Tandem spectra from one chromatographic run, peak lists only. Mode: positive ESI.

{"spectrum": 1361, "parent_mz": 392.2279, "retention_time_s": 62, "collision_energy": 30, "masses": [50.7054,53.3275,56.4368,69.3605,88.1121,97.0646,243.3641,376.2594], "heights": [3,4,4,4,5,6,3,100]}

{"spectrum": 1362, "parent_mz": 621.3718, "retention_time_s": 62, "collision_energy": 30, "masses": [84.0806,117.9208,151.1809,166.1595,184.1694,206.0831,298.2021,467.3473,621.3765], "heights": [5,4,4,5,100,3,15,13,30]}

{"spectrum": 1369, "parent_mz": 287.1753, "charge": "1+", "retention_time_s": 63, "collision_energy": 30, "masses": [83.0492,88.0757,106.0863,113.0960,118.1218], "heights": [50,65,100,44,42]}

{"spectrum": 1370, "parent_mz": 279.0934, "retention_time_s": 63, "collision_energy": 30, "masses": [132.1276,149.0239,206.1687,267.2437,279.0914], "heights": [12,39,14,15,100]}

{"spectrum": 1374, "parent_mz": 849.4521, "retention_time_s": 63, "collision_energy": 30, "masses": [119.0853,120.0891,135.0809,136.0839,140.9353,160.0714,172.8091,183.8069,184.0741,355.3864,417.2229,779.5548], "heights": [100,43,26,20,9,9,9,10,18,10,12,10]}

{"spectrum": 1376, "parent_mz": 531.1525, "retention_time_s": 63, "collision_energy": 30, "masses": [58.0653,59.0600,116.1071,117.1381,119.0854,129.8458,184.9748,209.0105,223.9742,235.0268,263.0053,277.0361,307.0480,319.0464,337.0612,397.0826,411.1127,469.1211,471.1310], "heights": [26,27,53,33,49,28,38,100,29,26,47,39,45,31,31,41,41,58,99]}

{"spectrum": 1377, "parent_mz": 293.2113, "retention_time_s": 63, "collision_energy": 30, "masses": [283.8706,293.2108], "heights": [62,100]}

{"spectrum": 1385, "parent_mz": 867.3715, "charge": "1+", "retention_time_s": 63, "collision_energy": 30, "masses": [184.0734,285.9952,437.1953,453.0857,453.1676,453.2507,454.1718,479.5520,621.2710], "heights": [13,2,8,3,100,5,4,2,3]}

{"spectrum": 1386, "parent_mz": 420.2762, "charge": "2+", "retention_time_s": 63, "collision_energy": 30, "masses": [91.1090,97.0374,115.9330,123.1166,131.4305,140.1436,171.1254,202.1071,209.6927,212.1654,216.1231,263.2916,284.1865,291.1934,312.7146,313.2177,313.7178,325.7227,341.2440,376.2592,420.2729,423.3225,485.2870,541.3459,542.3516,584.3926], "heights": [4,5,4,45,4,14,10,31,5,23,59,4,7,6,100,24,9,5,13,63,34,7,13,25,10,10]}

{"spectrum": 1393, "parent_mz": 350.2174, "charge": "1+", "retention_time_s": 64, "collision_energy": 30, "masses": [85.7838,87.5191], "heights": [100,93]}

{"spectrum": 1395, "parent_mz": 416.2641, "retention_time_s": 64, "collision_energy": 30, "masses": [119.0854,120.0887,135.0802], "heights": [100,56,2]}

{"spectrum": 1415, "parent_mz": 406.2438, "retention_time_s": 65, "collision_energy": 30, "masses": [68.9377,173.2515,308.6880,334.7274], "heights": [51,58,55,100]}

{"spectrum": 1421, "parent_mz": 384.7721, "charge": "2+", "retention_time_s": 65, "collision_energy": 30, "masses": [85.0652,88.1121,97.0651,102.0914,102.1274,123.1172,184.1341,184.1692,202.1074,206.3709,234.1780,256.3600,284.6830,334.7280,335.2295,348.2080,384.7715,585.3727], "heights": [12,24,11,43,10,25,11,15,14,9,18,9,17,53,19,11,100,29]}

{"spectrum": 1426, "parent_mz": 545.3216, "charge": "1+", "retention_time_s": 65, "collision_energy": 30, "masses": [72.7103,131.1177,372.8577], "heights": [2,100,2]}

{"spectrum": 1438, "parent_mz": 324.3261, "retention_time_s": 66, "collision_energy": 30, "masses": [58.0006,115.1401,171.1732,324.3260], "heights": [9,8,9,100]}

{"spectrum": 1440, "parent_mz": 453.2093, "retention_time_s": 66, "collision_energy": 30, "masses": [75.9034,104.0343,117.9626,206.1378,283.1158,299.2043,381.1900], "heights": [30,31,24,31,75,100,46]}

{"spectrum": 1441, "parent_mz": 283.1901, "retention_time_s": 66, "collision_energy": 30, "masses": [83.0491,87.8860,98.0232,113.0958,125.0957,126.9712,135.0801,137.0972,153.1267], "heights": [65,62,63,61,100,61,94,71,68]}

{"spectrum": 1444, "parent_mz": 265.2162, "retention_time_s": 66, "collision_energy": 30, "masses": [123.1172,210.0885,265.2183], "heights": [100,73,63]}

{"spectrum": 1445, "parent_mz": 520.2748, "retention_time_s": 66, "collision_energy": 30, "masses": [106.0861,113.0595,259.3144,438.1984], "heights": [12,100,5,10]}

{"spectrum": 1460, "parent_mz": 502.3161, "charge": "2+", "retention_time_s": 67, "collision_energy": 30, "masses": [113.0596,119.0857,123.1170,140.1436,184.1701,202.1069,284.1870,284.6831,312.7144,325.7213,334.7280,335.2279,341.2444,353.7555,354.2562,375.7670,454.3056,454.8028,485.2838,504.3479,504.8497,585.3736,659.0214,824.5238], "heights": [7,11,14,17,10,8,6,5,5,4,31,7,15,17,8,17,18,9,9,100,74,12,4,7]}

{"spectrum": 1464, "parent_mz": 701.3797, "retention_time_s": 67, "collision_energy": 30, "masses": [147.9342,184.0736,216.1232,287.1741,430.9437], "heights": [22,71,19,100,20]}

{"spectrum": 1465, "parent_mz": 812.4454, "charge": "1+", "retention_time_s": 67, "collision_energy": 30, "masses": [116.8509,116.9220,120.9831,184.0734,228.1980,302.0696,398.2420,739.4952,742.0345], "heights": [3,3,4,15,4,4,100,4,4]}

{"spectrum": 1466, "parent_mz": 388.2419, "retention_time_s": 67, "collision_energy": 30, "masses": [88.1121,127.1321,169.0851,172.1527,184.1686,226.9039,284.2970,302.9464], "heights": [63,20,23,20,100,18,20,19]}

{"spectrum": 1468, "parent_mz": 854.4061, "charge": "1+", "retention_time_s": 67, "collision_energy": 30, "masses": [91.9316,184.0738,437.1930,438.1959,439.1976,440.2009,774.9207], "heights": [7,24,62,100,76,44,6]}

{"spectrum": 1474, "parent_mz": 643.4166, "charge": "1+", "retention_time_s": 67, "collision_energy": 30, "masses": [89.9152,123.1169,184.0731,216.1242,231.1264,298.2012,364.8849,499.3064,643.4224], "heights": [17,33,31,54,17,42,21,32,100]}

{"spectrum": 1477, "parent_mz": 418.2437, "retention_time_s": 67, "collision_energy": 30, "masses": [119.0853,120.0887,121.0920,122.0956], "heights": [98,100,27,3]}

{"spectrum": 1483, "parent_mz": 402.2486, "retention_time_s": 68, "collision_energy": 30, "masses": [84.9419,88.1119,99.0434,240.7359,250.2048,398.7147], "heights": [62,100,93,75,61,73]}

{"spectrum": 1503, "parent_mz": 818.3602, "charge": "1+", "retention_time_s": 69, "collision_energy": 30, "masses": [113.0594,173.0952,184.0735,186.1554,291.1237,389.9839,652.0506], "heights": [100,18,8,4,4,3,4]}

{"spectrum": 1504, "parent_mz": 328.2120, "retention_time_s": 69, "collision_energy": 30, "masses": [61.0319,188.0908,196.0688,328.2139], "heights": [70,100,72,98]}

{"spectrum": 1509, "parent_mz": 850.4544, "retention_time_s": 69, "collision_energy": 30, "masses": [119.0854,437.1934], "heights": [3,100]}

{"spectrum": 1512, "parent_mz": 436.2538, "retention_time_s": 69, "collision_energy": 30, "masses": [119.0852,120.0884,146.1648,303.1203], "heights": [53,42,36,100]}

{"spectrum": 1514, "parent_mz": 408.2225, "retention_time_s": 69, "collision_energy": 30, "masses": [69.4552,73.6914,101.6434,155.6017,266.0801,328.8196], "heights": [70,73,84,95,91,100]}

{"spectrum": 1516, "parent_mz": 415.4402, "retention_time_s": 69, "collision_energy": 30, "masses": [119.0855,120.0887,135.0805], "heights": [100,5,2]}

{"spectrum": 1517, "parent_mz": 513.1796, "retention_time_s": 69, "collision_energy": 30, "masses": [79.9136,98.9753,100.1121,102.0910,143.0016,185.0123,259.0644,379.1104,406.7508,453.1584,471.1675,513.1793], "heights": [27,38,47,56,30,46,47,29,38,100,60,94]}

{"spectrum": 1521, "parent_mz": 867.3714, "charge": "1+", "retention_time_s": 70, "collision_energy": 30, "masses": [184.0735,374.6741,437.1941,453.0853,453.1677,454.1701], "heights": [11,2,13,3,100,3]}

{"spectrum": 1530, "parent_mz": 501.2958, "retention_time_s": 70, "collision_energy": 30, "masses": [87.0915,88.1120], "heights": [18,100]}

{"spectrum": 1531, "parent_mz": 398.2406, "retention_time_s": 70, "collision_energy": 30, "masses": [69.0333,102.0914,119.0853,120.0886,133.0647,194.8856,200.1124,207.8637,398.2416], "heights": [2,5,100,59,3,3,3,3,20]}

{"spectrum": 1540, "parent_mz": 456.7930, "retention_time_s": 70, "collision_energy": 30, "masses": [59.0603,88.1125,89.8653,102.0913,119.0857,123.1167,210.0487,234.1777,246.1333,284.6854,334.7259,335.2291,339.3378,406.7452,456.7952], "heights": [42,36,38,93,56,65,35,35,80,62,71,50,39,43,100]}

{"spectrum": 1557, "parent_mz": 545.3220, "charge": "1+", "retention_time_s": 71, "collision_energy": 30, "masses": [131.1177,132.1381,202.1584,209.2434], "heights": [100,2,2,2]}

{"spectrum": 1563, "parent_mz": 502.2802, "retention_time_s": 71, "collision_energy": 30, "masses": [88.1120,89.1073], "heights": [100,3]}

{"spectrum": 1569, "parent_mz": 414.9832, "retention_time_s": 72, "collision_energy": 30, "masses": [119.0855,135.0803], "heights": [100,2]}

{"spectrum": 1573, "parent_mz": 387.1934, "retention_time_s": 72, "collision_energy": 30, "masses": [175.0151,231.0792,275.0691,331.1307,387.1955], "heights": [29,9,16,100,10]}

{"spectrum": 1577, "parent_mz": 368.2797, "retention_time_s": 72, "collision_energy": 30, "masses": [66.9926,85.0282,159.9526,202.9475,328.1401,368.2778], "heights": [69,100,69,59,67,68]}

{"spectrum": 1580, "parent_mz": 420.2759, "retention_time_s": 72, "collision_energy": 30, "masses": [119.0856,120.0888,123.1166,171.1254,181.1960,202.1062,216.1232,279.8607,312.7159], "heights": [46,59,78,48,44,78,96,44,100]}

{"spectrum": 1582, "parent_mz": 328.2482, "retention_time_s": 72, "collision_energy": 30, "masses": [56.7748,57.3581,65.7601,70.2569,91.1884,107.4495,132.5754,188.0929], "heights": [77,75,78,79,79,82,99,100]}

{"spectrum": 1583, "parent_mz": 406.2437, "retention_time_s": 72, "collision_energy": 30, "masses": [51.8995,56.9747,69.0183,88.1114,90.9404,97.8866,100.1182,148.8493,152.1158,155.1924,174.8502,178.0838,183.1435,210.0585,215.7952,223.2460,226.0099,234.2973,258.2489,258.2912,266.0992,312.9153,331.0067,335.9396,350.6781,355.1548,378.9409,389.1338], "heights": [85,65,63,64,74,100,69,73,67,78,67,72,77,81,70,85,75,64,70,69,79,68,70,74,96,69,79,68]}

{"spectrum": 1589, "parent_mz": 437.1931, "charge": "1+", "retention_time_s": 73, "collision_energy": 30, "masses": [303.1202,437.1933], "heights": [1,100]}

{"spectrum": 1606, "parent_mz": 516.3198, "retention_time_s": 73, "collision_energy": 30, "masses": [102.1275], "heights": [100]}

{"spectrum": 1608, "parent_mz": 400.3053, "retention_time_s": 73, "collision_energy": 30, "masses": [75.4718,88.1120,167.2780,285.0342], "heights": [84,90,100,84]}

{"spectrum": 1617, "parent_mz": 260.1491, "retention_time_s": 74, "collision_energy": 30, "masses": [170.0839,189.0477,203.0636,204.0702], "heights": [2,6,100,7]}

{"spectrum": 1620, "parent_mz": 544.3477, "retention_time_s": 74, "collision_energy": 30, "masses": [118.0964,129.1028,130.1593,131.1176,261.7781,272.8645,340.0721], "heights": [6,8,10,100,6,6,7]}

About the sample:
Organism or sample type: Caenorhabditis elegans
Instrument: Thermo Orbitrap ID-X Tribrid
Study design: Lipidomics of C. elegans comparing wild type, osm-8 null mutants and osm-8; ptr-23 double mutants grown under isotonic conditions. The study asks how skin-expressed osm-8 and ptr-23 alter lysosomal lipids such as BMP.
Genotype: wild type
Method: positive mode lipidomics, C18
Time: day 1 adult
Medium: NGM plates with OP50, 51 mM NaCl
Material: whole worms (day 1 adults)
Title: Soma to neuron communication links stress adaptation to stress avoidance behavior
